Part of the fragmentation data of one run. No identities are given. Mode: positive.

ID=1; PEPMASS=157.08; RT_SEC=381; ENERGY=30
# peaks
53.9399 / 67 | 56.9657 / 135 | 70.0660 / 36 | 70.9427 / 33 | 97.0081 / 206 | 106.9921 / 129 | 111.9689 / 145 | 112.0758 / 71 | 115.9644 / 69 | 125.0027 / 999
129.9790 / 171 | 133.9747 / 76 | 144.9661 / 61 | 157.0837 / 192
//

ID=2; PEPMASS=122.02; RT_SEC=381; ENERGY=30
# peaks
56.9657 / 424 | 70.0132 / 64 | 79.0185 / 731 | 88.0238 / 999 | 97.0082 / 30 | 97.0290 / 89 | 122.0195 / 129
//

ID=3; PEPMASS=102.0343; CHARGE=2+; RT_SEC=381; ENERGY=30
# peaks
56.9657 / 999 | 58.5054 / 60 | 59.0613 / 52 | 60.0452 / 28 | 67.5106 / 332 | 70.0132 / 32 | 76.5158 / 453 | 79.0185 / 311 | 85.5210 / 89 | 88.0238 / 520
97.0289 / 77
//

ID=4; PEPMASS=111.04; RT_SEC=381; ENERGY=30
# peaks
56.9657 / 530 | 77.0135 / 54 | 77.9997 / 50 | 79.0185 / 411 | 86.0189 / 51 | 87.0046 / 999 | 88.0049 / 239 | 88.0238 / 671 | 89.0020 / 76 | 96.0099 / 277
97.0100 / 427 | 97.0286 / 119 | 98.0079 / 103 | 106.0153 / 56
//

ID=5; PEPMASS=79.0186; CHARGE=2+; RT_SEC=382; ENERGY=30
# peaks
56.9657 / 999 | 67.5107 / 210 | 74.9759 / 20 | 76.5158 / 436 | 85.5210 / 96 | 88.0238 / 34
//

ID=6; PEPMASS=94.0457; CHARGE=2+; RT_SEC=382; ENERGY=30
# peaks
50.5165 / 33 | 59.5220 / 170 | 60.0224 / 27 | 62.0246 / 30 | 68.5273 / 133 | 71.0298 / 999 | 71.5305 / 144 | 72.0287 / 112 | 80.0350 / 455 | 80.5357 / 78
81.0335 / 28 | 82.5376 / 38 | 100.0249 / 35 | 118.0353 / 35
//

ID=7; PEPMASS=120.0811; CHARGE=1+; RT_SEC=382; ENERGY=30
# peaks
84.9603 / 14 | 91.0547 / 23 | 93.0704 / 67 | 95.0496 / 7 | 97.0081 / 23 | 103.0545 / 230 | 104.0580 / 17 | 120.0811 / 999
//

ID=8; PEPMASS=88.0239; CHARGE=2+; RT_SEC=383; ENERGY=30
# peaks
55.0553 / 30 | 56.9658 / 999 | 58.5055 / 34 | 60.0453 / 53 | 67.5107 / 219 | 70.0659 / 474 | 71.0136 / 24 | 71.0501 / 53 | 72.0815 / 121 | 76.5159 / 431
79.0186 / 58 | 85.5212 / 122 | 88.0240 / 140 | 97.0292 / 28
//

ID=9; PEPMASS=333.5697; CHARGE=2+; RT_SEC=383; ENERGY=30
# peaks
97.0291 / 148 | 108.0450 / 77 | 123.0554 / 25 | 125.0710 / 79 | 136.0620 / 999 | 137.0664 / 42 | 203.0827 / 46 | 204.0666 / 45 | 216.0291 / 75 | 232.0842 / 58
302.0416 / 263 | 320.0525 / 153 | 338.0644 / 139 | 348.0712 / 44
//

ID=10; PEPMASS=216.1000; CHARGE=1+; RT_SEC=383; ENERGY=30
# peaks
63.9743 / 24 | 72.0815 / 23 | 79.8882 / 20 | 92.0996 / 25 | 151.9391 / 35 | 157.0264 / 999 | 162.9410 / 27 | 168.8913 / 21 | 192.9487 / 115 | 193.9491 / 43
216.1001 / 52
//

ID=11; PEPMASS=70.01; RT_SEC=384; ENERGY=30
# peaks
55.4215 / 70 | 56.9658 / 999 | 59.5221 / 92 | 60.2730 / 62 | 61.6070 / 76 | 62.5015 / 74 | 67.5107 / 166
//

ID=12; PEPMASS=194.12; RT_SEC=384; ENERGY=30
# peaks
58.0660 / 171 | 82.9344 / 12 | 107.0496 / 11 | 109.9593 / 12 | 135.0444 / 401 | 136.0480 / 13 | 141.9707 / 100 | 142.9791 / 89 | 147.9214 / 9 | 155.9746 / 12
156.9585 / 11 | 170.9734 / 177 | 176.9739 / 9 | 194.1184 / 999
//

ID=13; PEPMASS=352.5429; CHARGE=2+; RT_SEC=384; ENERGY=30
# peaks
58.6360 / 134 | 95.8623 / 121 | 136.0619 / 999 | 144.2120 / 122 | 172.9517 / 121 | 208.7766 / 117 | 222.8451 / 130 | 266.2081 / 129 | 268.0555 / 125 | 319.4849 / 115
462.3577 / 136 | 541.8128 / 124 | 555.4731 / 127 | 686.4426 / 124
//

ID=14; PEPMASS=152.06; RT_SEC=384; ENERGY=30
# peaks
84.9603 / 7 | 100.0250 / 18 | 105.0039 / 16 | 110.0356 / 15 | 111.9690 / 15 | 118.0354 / 17 | 128.0197 / 38 | 128.0459 / 16 | 129.0205 / 8 | 129.9793 / 8
130.0171 / 13 | 135.0302 / 8 | 146.0301 / 19 | 152.0571 / 999
//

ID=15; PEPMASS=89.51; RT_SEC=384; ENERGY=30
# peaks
56.9658 / 999 | 72.0816 / 44 | 74.9761 / 24 | 79.0187 / 107 | 87.0049 / 50
//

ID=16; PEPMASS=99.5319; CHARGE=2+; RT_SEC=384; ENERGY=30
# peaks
56.9657 / 999 | 58.5054 / 54 | 67.5107 / 331 | 76.5160 / 519 | 79.0186 / 261 | 85.5210 / 182 | 87.0047 / 310 | 88.0239 / 507 | 96.0100 / 116 | 97.0100 / 108
97.0291 / 64 | 113.9641 / 122 | 115.9646 / 53 | 131.9746 / 94
//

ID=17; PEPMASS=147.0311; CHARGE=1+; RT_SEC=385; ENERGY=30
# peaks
72.0816 / 71 | 84.9606 / 33 | 88.9533 / 30 | 97.0083 / 114 | 120.0244 / 29 | 122.0196 / 65 | 123.9653 / 29 | 124.0151 / 999 | 142.0258 / 323 | 147.0312 / 41
//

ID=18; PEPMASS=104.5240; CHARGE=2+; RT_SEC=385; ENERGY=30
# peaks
56.9658 / 391 | 58.0660 / 567 | 60.0818 / 999 | 60.9586 / 757 | 61.0406 / 44 | 67.5108 / 151 | 69.5074 / 295 | 76.5161 / 151 | 78.5125 / 310 | 81.0152 / 166
84.9606 / 231 | 88.0241 / 137 | 90.0204 / 321 | 102.9713 / 45
//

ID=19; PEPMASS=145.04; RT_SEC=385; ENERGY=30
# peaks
72.0817 / 25 | 84.9606 / 361 | 97.0085 / 75 | 102.9709 / 103 | 120.9814 / 50 | 122.0198 / 999
//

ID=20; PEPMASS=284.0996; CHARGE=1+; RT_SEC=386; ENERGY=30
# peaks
152.0568 / 999 | 153.0609 / 28
//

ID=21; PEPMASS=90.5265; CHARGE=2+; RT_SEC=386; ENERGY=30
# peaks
56.9659 / 999 | 58.5057 / 67 | 67.5107 / 332 | 76.5160 / 460 | 79.0187 / 81 | 85.5211 / 83 | 88.0240 / 145
//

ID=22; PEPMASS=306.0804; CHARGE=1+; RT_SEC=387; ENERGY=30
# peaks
65.9157 / 27 | 174.0392 / 999 | 175.0420 / 31 | 264.1458 / 27 | 306.0806 / 42
//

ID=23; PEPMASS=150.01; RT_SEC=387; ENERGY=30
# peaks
89.9405 / 30 | 97.0086 / 55 | 99.0040 / 351 | 100.0254 / 58 | 103.0549 / 44 | 105.0040 / 27 | 107.9513 / 44 | 118.0354 / 60 | 122.0198 / 999 | 125.9615 / 119
128.0198 / 143 | 130.9663 / 29 | 132.0039 / 76 | 146.0301 / 60
//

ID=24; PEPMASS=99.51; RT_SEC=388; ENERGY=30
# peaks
56.9657 / 999 | 72.0453 / 40 | 72.9379 / 48 | 77.0136 / 33 | 79.0187 / 253 | 86.0188 / 35 | 87.0048 / 322 | 88.0240 / 518 | 96.0101 / 107 | 97.0102 / 109
97.0288 / 66 | 98.0076 / 55
//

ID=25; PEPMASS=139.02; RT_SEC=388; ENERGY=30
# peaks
56.9656 / 140 | 74.0971 / 209 | 80.9459 / 88 | 98.9559 / 43 | 98.9846 / 126 | 114.0890 / 41 | 114.9713 / 55 | 115.9705 / 106 | 116.9665 / 999 | 134.9765 / 24
//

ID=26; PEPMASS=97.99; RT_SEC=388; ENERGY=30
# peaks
56.9656 / 99 | 72.9378 / 96 | 74.9981 / 23 | 77.9992 / 28 | 86.0069 / 46 | 87.0047 / 999 | 90.9484 / 49 | 96.0100 / 239
//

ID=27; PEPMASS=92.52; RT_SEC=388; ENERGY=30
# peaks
56.9656 / 188 | 58.9616 / 111 | 59.9618 / 36 | 60.9584 / 999 | 71.0300 / 100 | 81.0150 / 91 | 84.9604 / 118 | 90.0203 / 171 | 90.9023 / 23
//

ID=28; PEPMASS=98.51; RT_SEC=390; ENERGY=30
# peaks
56.9657 / 890 | 72.9378 / 121 | 79.0186 / 218 | 86.0073 / 29 | 87.0047 / 999 | 88.0239 / 458 | 90.9483 / 56 | 96.0100 / 307
//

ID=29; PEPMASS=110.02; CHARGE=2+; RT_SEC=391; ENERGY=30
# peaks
56.9657 / 135 | 67.5108 / 49 | 76.5160 / 115 | 77.9991 / 36 | 79.0186 / 103 | 85.5211 / 60 | 87.0048 / 999 | 87.5065 / 54 | 88.0049 / 67 | 88.0240 / 176
96.0101 / 282 | 97.0102 / 126 | 113.9643 / 210 | 131.9746 / 188
//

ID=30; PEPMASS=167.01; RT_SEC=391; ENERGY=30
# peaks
84.9605 / 864 | 102.9711 / 143 | 103.0547 / 32 | 116.9669 / 32 | 120.0812 / 999 | 120.9813 / 30 | 121.0847 / 146 | 125.9864 / 31 | 131.0496 / 29 | 139.9823 / 30
143.9971 / 29
//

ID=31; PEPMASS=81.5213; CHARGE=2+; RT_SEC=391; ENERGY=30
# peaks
56.9658 / 999 | 58.5058 / 23 | 59.5221 / 208 | 60.9586 / 52 | 67.5107 / 210 | 68.5274 / 225 | 71.0300 / 609 | 76.5161 / 441 | 77.5324 / 51 | 85.5213 / 93
88.0241 / 49 | 100.0252 / 27 | 118.0356 / 47
//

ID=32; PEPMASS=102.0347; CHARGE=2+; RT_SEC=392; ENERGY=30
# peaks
56.9657 / 999 | 58.5055 / 70 | 59.0613 / 50 | 60.0453 / 40 | 67.5106 / 390 | 70.0133 / 22 | 76.5158 / 388 | 79.0185 / 313 | 85.5210 / 66 | 88.0238 / 566
88.5257 / 30 | 97.0291 / 64
//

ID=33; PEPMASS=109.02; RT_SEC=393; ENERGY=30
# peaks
77.9993 / 36 | 86.0069 / 75 | 87.0047 / 999 | 96.0099 / 273
//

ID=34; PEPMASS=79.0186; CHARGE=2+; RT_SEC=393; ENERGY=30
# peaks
56.9658 / 999 | 58.5055 / 32 | 60.0453 / 24 | 67.5107 / 197 | 76.5160 / 453 | 85.5211 / 101 | 88.0239 / 33
//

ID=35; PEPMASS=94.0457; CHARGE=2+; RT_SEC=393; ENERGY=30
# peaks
50.5167 / 27 | 59.5222 / 153 | 62.0246 / 25 | 68.5273 / 137 | 71.0299 / 999 | 71.5306 / 151 | 72.0288 / 84 | 80.0351 / 469 | 80.5359 / 85 | 81.0339 / 54
82.5379 / 48 | 89.0406 / 23 | 100.0251 / 38 | 118.0352 / 33
//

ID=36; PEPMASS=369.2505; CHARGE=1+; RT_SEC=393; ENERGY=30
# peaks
68.8892 / 144 | 84.0814 / 149 | 302.9495 / 168 | 334.9638 / 170 | 369.2505 / 999
//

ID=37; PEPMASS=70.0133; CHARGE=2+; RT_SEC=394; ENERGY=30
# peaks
56.9655 / 999 | 57.0807 / 131 | 66.8896 / 151 | 68.2337 / 144 | 76.5156 / 250 | 81.4198 / 152 | 84.8642 / 155 | 85.1053 / 138 | 104.3823 / 167 | 110.4429 / 154
123.0791 / 156 | 129.0490 / 153
//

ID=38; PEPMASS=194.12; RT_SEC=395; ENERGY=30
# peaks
58.0660 / 186 | 82.9342 / 13 | 89.0603 / 17 | 107.0492 / 11 | 109.9590 / 15 | 135.0440 / 423 | 136.0474 / 13 | 141.9701 / 66 | 142.9781 / 86 | 155.9737 / 15
156.9583 / 11 | 160.9884 / 15 | 170.9728 / 141 | 194.1179 / 999
//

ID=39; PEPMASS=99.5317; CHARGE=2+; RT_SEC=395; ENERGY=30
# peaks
56.9656 / 999 | 58.5054 / 65 | 67.5106 / 297 | 76.5159 / 460 | 79.0185 / 223 | 85.5210 / 196 | 87.0047 / 259 | 88.0239 / 479 | 96.0100 / 53 | 97.0100 / 110
97.0288 / 85 | 113.9642 / 147 | 115.9646 / 56 | 131.9742 / 101
//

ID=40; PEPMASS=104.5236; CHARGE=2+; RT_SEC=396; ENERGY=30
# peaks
56.9656 / 396 | 58.0658 / 637 | 60.0816 / 900 | 60.9584 / 999 | 67.5106 / 98 | 69.5070 / 445 | 76.5158 / 153 | 78.5123 / 507 | 79.0183 / 160 | 81.0149 / 360
84.9604 / 242 | 87.5176 / 118 | 88.0238 / 111 | 90.0202 / 555
//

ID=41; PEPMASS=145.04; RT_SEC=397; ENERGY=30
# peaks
72.0817 / 21 | 84.9606 / 243 | 97.0085 / 69 | 102.9712 / 67 | 120.9818 / 37 | 122.0198 / 999
//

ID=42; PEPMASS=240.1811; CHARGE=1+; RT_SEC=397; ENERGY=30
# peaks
67.0932 / 137 | 89.0606 / 220 | 92.1060 / 150 | 100.0276 / 156 | 188.9264 / 167 | 194.9434 / 841 | 199.9973 / 159 | 211.9404 / 283 | 217.9596 / 999
//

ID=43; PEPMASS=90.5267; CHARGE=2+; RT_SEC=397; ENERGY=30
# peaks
56.9657 / 999 | 58.5054 / 61 | 67.5106 / 388 | 76.5158 / 406 | 79.0185 / 89 | 85.5210 / 86 | 88.0238 / 148 | 97.0292 / 24
//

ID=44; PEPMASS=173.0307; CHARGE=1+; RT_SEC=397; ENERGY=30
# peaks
84.9603 / 20 | 89.9404 / 23 | 90.9040 / 21 | 99.0037 / 73 | 107.9511 / 40 | 122.0195 / 431 | 125.9612 / 93 | 130.9666 / 45 | 132.0037 / 65 | 148.9770 / 336
149.9405 / 82 | 149.9801 / 31 | 150.0145 / 999
//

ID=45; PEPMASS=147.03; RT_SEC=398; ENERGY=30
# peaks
72.0815 / 61 | 84.9604 / 25 | 97.0082 / 90 | 100.1124 / 38 | 120.0243 / 24 | 122.0195 / 70 | 123.0229 / 20 | 123.9650 / 22 | 124.0150 / 999 | 142.0257 / 336
147.0310 / 54
//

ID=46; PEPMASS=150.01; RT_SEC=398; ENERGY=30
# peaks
89.9402 / 37 | 97.0081 / 51 | 99.0038 / 341 | 100.0250 / 57 | 105.0037 / 31 | 107.9506 / 42 | 118.0350 / 60 | 122.0195 / 999 | 125.9613 / 128 | 128.0195 / 152
130.9665 / 30 | 132.0037 / 71 | 146.0296 / 76
//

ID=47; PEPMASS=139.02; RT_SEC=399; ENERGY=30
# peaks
56.9657 / 213 | 70.0661 / 22 | 74.0971 / 301 | 80.9457 / 73 | 94.0655 / 20 | 98.9559 / 38 | 98.9847 / 201 | 114.0891 / 58 | 114.9713 / 48 | 115.9706 / 94
116.9666 / 999 | 134.9767 / 24
//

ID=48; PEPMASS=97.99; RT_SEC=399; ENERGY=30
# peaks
56.9656 / 82 | 72.9377 / 84 | 77.9995 / 29 | 86.0070 / 41 | 87.0047 / 999 | 90.9485 / 67 | 96.0100 / 292
//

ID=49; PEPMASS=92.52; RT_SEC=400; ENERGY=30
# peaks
56.9656 / 77 | 58.9618 / 60 | 59.9617 / 31 | 60.9587 / 999 | 71.0303 / 53 | 72.0288 / 40 | 80.0354 / 40 | 81.0151 / 36 | 90.0204 / 72
//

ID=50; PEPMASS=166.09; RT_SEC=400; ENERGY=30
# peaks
84.9606 / 999 | 102.9711 / 235 | 107.0500 / 23 | 120.0813 / 350 | 120.9813 / 81 | 121.0851 / 23 | 125.9868 / 31 | 141.9788 / 28 | 143.9974 / 62
//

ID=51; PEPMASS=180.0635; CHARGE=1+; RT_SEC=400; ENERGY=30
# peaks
56.9659 / 347 | 84.9606 / 214 | 97.9920 / 160 | 98.9848 / 70 | 111.9692 / 603 | 116.0026 / 138 | 116.9663 / 80 | 129.9792 / 572 | 139.9827 / 999 | 140.0681 / 197
157.9742 / 275 | 157.9933 / 240 | 167.9779 / 61 | 180.0641 / 527
//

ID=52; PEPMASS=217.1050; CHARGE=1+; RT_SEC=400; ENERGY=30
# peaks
128.9510 / 19 | 146.9625 / 24 | 151.9373 / 19 | 157.0261 / 574 | 158.0296 / 125 | 176.9722 / 32 | 193.9470 / 22 | 194.9446 / 461 | 194.9834 / 93 | 199.9963 / 32
212.9552 / 113 | 217.1055 / 999
//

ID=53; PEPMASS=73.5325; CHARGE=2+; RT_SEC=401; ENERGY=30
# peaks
55.0552 / 858 | 56.0505 / 999 | 56.0585 / 765 | 57.0344 / 870 | 57.0708 / 488 | 58.0617 / 106 | 59.5220 / 222 | 68.5274 / 138 | 71.0299 / 129 | 89.0015 / 101
91.4041 / 102 | 105.6386 / 108 | 116.0791 / 100 | 145.5850 / 104
//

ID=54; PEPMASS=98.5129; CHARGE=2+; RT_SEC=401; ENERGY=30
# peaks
56.9657 / 870 | 58.5055 / 65 | 67.5107 / 277 | 72.9379 / 113 | 76.5160 / 427 | 79.0187 / 214 | 85.5212 / 168 | 87.0048 / 999 | 88.0051 / 63 | 88.0240 / 386
96.0101 / 219 | 97.0102 / 92 | 113.9644 / 398 | 131.9746 / 339
//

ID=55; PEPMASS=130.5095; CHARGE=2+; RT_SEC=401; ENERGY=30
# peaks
56.9658 / 155 | 76.5161 / 143 | 85.5213 / 106 | 87.0049 / 999 | 88.0050 / 346 | 88.0240 / 171 | 96.0102 / 248 | 97.0103 / 531 | 97.0291 / 97 | 98.5128 / 113
99.5128 / 159 | 113.9644 / 126 | 172.9530 / 111 | 190.9635 / 125
//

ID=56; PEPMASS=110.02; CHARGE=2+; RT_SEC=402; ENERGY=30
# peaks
56.9657 / 108 | 67.5105 / 51 | 76.5159 / 108 | 79.0186 / 80 | 85.5210 / 57 | 86.0070 / 36 | 87.0047 / 999 | 87.5060 / 57 | 88.0048 / 75 | 88.0239 / 153
96.0100 / 284 | 97.0101 / 92 | 113.9642 / 256 | 131.9745 / 198
//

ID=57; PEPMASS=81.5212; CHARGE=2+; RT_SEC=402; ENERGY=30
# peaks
56.9658 / 999 | 59.5219 / 212 | 60.9584 / 20 | 67.5107 / 329 | 68.5272 / 237 | 71.0298 / 470 | 76.5159 / 520 | 78.5126 / 20 | 85.5210 / 82 | 88.0236 / 37
100.0246 / 34
//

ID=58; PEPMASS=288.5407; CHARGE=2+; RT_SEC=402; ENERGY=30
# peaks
84.0453 / 166 | 84.9605 / 151 | 90.9775 / 956 | 191.0586 / 186 | 203.0227 / 108 | 211.0495 / 184 | 221.0322 / 999 | 237.9080 / 468 | 239.0432 / 112 | 255.9194 / 177
257.0203 / 117 | 266.0305 / 589 | 411.0825 / 106 | 536.8675 / 122
//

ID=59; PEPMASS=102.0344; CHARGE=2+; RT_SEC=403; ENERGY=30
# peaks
56.9658 / 999 | 58.5055 / 85 | 59.0613 / 41 | 60.0452 / 47 | 67.5106 / 380 | 70.0134 / 28 | 76.5159 / 443 | 79.0186 / 324 | 85.5211 / 79 | 88.0239 / 520
97.0291 / 62
//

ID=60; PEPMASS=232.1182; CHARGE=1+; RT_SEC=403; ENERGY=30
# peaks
69.0343 / 145 | 83.0495 / 482 | 84.9604 / 125 | 85.0290 / 719 | 86.0607 / 374 | 104.0711 / 622 | 110.0609 / 123 | 111.0444 / 999 | 121.0291 / 128 | 128.0707 / 187
129.0551 / 811 | 146.0811 / 197 | 173.0211 / 524 | 215.0884 / 127
//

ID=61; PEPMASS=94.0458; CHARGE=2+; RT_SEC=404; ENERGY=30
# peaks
50.5166 / 26 | 59.5222 / 147 | 62.0245 / 28 | 68.5273 / 148 | 71.0299 / 999 | 71.5306 / 159 | 72.0288 / 101 | 80.0351 / 670 | 80.5359 / 88 | 81.0337 / 59
82.5379 / 54 | 89.0406 / 26 | 100.0250 / 41 | 118.0354 / 44
//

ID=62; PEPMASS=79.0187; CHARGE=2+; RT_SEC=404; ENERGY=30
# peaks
56.9658 / 999 | 58.5057 / 29 | 60.0453 / 35 | 67.5107 / 335 | 74.9761 / 34 | 76.5160 / 410 | 85.5212 / 46 | 88.0240 / 41
//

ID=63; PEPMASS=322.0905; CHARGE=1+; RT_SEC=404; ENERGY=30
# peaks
102.8699 / 179 | 146.0605 / 999 | 201.1163 / 187 | 240.8273 / 182
//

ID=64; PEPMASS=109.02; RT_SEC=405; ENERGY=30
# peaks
77.9993 / 37 | 86.0068 / 68 | 87.0046 / 999 | 96.0099 / 268
//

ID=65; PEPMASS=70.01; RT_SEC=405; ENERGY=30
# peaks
56.9659 / 999 | 56.9779 / 230 | 67.0203 / 204
//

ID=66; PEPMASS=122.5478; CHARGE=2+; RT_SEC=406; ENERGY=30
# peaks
56.9657 / 418 | 58.5053 / 46 | 67.5105 / 159 | 70.0132 / 45 | 76.5158 / 192 | 79.0185 / 634 | 79.5204 / 30 | 85.5210 / 31 | 88.0238 / 999 | 88.5256 / 47
90.5262 / 24 | 97.0290 / 98 | 99.5314 / 37
//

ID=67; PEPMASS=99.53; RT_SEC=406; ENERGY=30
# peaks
56.9657 / 999 | 71.0498 / 21 | 72.9378 / 59 | 79.0185 / 315 | 86.0186 / 34 | 87.0047 / 310 | 88.0049 / 67 | 88.0238 / 489 | 90.9481 / 23 | 96.0100 / 75
97.0100 / 73 | 97.0290 / 35 | 98.0077 / 22
//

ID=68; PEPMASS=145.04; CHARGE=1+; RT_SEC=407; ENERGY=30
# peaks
72.0817 / 36 | 84.9605 / 220 | 97.0083 / 67 | 102.9708 / 62 | 120.9812 / 27 | 121.9668 / 20 | 122.0196 / 999
//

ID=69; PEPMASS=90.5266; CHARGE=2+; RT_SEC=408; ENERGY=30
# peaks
56.9657 / 999 | 58.5055 / 52 | 67.5107 / 347 | 76.5159 / 510 | 79.0186 / 84 | 85.5211 / 108 | 87.0045 / 27 | 88.0239 / 186
//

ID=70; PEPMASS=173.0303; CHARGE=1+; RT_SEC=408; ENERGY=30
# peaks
89.9403 / 29 | 90.9040 / 20 | 99.0038 / 72 | 107.9507 / 38 | 122.0196 / 427 | 125.9613 / 95 | 130.9668 / 53 | 132.0041 / 70 | 148.9772 / 333 | 149.9408 / 75
149.9805 / 29 | 150.0146 / 999 | 151.0176 / 25 | 173.0306 / 20
//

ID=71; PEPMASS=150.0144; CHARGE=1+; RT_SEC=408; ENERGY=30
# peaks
89.9402 / 29 | 97.0080 / 53 | 99.0038 / 254 | 100.0253 / 47 | 105.0037 / 35 | 107.9507 / 40 | 118.0351 / 48 | 122.0196 / 858 | 125.9613 / 109 | 128.0197 / 132
132.0041 / 53 | 146.0295 / 70 | 150.0146 / 999
//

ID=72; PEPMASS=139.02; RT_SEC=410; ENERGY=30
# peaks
56.9658 / 293 | 70.0662 / 28 | 74.0973 / 443 | 80.9460 / 74 | 81.0344 / 32 | 98.9567 / 36 | 98.9850 / 303 | 114.0895 / 74 | 114.9717 / 46 | 115.9709 / 109
116.9670 / 999 | 134.9775 / 22
//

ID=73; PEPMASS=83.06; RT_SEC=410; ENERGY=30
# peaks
56.0503 / 265 | 71.0299 / 999 | 72.0286 / 117 | 80.0351 / 858 | 83.0611 / 940
//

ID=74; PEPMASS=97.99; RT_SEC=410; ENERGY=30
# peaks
56.9657 / 92 | 72.9377 / 80 | 77.9993 / 32 | 86.0070 / 32 | 87.0047 / 999 | 90.9484 / 62 | 96.0100 / 263
//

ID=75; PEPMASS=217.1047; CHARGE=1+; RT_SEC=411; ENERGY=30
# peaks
58.0662 / 8 | 128.9510 / 13 | 146.9618 / 18 | 157.0260 / 256 | 158.0301 / 50 | 176.9722 / 36 | 193.9480 / 11 | 194.9445 / 172 | 194.9833 / 48 | 199.9964 / 9
212.9545 / 33 | 217.1055 / 999
//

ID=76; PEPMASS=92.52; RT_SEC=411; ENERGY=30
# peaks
56.9658 / 182 | 58.9617 / 96 | 60.9585 / 999 | 71.0298 / 63 | 81.0152 / 66 | 90.0203 / 66
//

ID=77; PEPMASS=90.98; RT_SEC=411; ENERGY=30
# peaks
56.9658 / 999 | 79.0187 / 65 | 88.0240 / 103
//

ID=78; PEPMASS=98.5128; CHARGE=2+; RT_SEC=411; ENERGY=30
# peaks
56.9657 / 917 | 67.5107 / 199 | 72.9378 / 142 | 76.5160 / 450 | 79.0186 / 107 | 85.5212 / 155 | 87.0048 / 999 | 88.0240 / 357 | 96.0101 / 334 | 97.0102 / 96
108.9588 / 46 | 113.9642 / 412 | 116.9950 / 48 | 131.9746 / 340
//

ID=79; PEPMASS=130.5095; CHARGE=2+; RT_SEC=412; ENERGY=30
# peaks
76.5160 / 118 | 85.5212 / 122 | 87.0048 / 999 | 87.5059 / 50 | 88.0049 / 301 | 88.0240 / 154 | 96.0101 / 206 | 97.0103 / 441 | 97.0290 / 89 | 98.5127 / 133
99.5127 / 145 | 113.9643 / 111 | 172.9530 / 82 | 190.9630 / 81
//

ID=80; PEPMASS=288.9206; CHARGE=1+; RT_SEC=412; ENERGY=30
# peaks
90.9774 / 999 | 99.1095 / 75 | 237.9082 / 388 | 242.0834 / 67 | 255.9200 / 86
//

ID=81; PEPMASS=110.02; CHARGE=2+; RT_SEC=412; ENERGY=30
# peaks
56.9658 / 102 | 67.5108 / 44 | 76.5161 / 111 | 77.9995 / 40 | 79.0187 / 71 | 85.5212 / 51 | 87.0049 / 999 | 87.5066 / 60 | 88.0048 / 59 | 88.0241 / 131
96.0102 / 283 | 97.0103 / 95 | 113.9644 / 256 | 131.9748 / 189
//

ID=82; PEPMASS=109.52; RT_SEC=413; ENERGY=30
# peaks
72.9379 / 24 | 77.9994 / 33 | 86.0072 / 46 | 87.0049 / 999 | 96.0102 / 247
//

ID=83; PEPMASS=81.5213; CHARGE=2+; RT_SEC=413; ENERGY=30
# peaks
56.9657 / 999 | 59.5219 / 173 | 67.5105 / 320 | 68.5271 / 157 | 71.0297 / 514 | 76.5158 / 493 | 77.5324 / 57 | 85.5210 / 140 | 88.0236 / 39 | 118.0339 / 28
125.7550 / 27 | 145.2669 / 29 | 147.0572 / 25 | 147.3127 / 26
//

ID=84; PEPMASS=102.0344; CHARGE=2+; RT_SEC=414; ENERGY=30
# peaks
56.9658 / 999 | 58.5056 / 81 | 59.0615 / 49 | 60.0453 / 60 | 61.0407 / 21 | 67.5108 / 355 | 70.0135 / 25 | 76.5160 / 428 | 79.0187 / 313 | 85.5212 / 67
88.0240 / 495 | 88.5259 / 25 | 97.0291 / 83
//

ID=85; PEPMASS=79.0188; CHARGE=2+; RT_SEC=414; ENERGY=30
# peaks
56.9657 / 999 | 60.0451 / 63 | 61.0405 / 33 | 67.5107 / 181 | 76.5160 / 384 | 85.5212 / 96 | 88.0239 / 58
//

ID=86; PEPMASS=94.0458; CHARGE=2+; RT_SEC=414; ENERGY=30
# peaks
50.5167 / 23 | 59.5219 / 148 | 62.0244 / 24 | 68.5272 / 108 | 71.0298 / 999 | 71.5303 / 130 | 72.0287 / 102 | 80.0350 / 438 | 80.5356 / 69 | 81.0337 / 56
82.5378 / 51 | 100.0249 / 41 | 118.0352 / 38
//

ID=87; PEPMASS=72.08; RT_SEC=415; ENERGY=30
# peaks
53.0394 / 17 | 55.0187 / 15 | 55.0551 / 725 | 56.0504 / 20 | 56.0584 / 17 | 57.0581 / 262 | 72.0815 / 999
//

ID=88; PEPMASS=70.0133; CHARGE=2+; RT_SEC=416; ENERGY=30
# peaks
56.9658 / 999 | 62.3653 / 189 | 67.5107 / 279 | 83.1033 / 205 | 89.8513 / 225 | 101.0668 / 176
//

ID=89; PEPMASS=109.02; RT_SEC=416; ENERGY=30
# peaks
72.9379 / 21 | 77.9992 / 31 | 86.0071 / 63 | 87.0048 / 999 | 95.0124 / 27 | 96.0101 / 283
//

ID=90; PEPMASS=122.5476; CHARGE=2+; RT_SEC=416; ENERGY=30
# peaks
56.9660 / 412 | 58.5055 / 46 | 67.5108 / 171 | 70.0135 / 57 | 76.5162 / 182 | 79.0189 / 620 | 79.5207 / 33 | 85.5214 / 26 | 88.0242 / 999 | 88.5260 / 49
90.5267 / 30 | 97.0295 / 90 | 99.5319 / 36
//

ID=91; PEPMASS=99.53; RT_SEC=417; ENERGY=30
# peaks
56.9659 / 999 | 72.9380 / 26 | 74.9765 / 20 | 79.0189 / 284 | 83.0138 / 27 | 87.0050 / 341 | 88.0243 / 498 | 96.0103 / 113 | 97.0105 / 115 | 97.0291 / 43
98.0082 / 37
//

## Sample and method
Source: Zea mays
Mass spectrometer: Thermo Q Exactive Orbitrap
Method: positive mode
Treatment: control temperature (normal day / normal night)
Material: Maize kernel
Time: 16 days after pollination
This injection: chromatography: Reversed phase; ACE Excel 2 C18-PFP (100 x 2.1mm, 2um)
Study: 2014 Biotron Experiment Metabolites
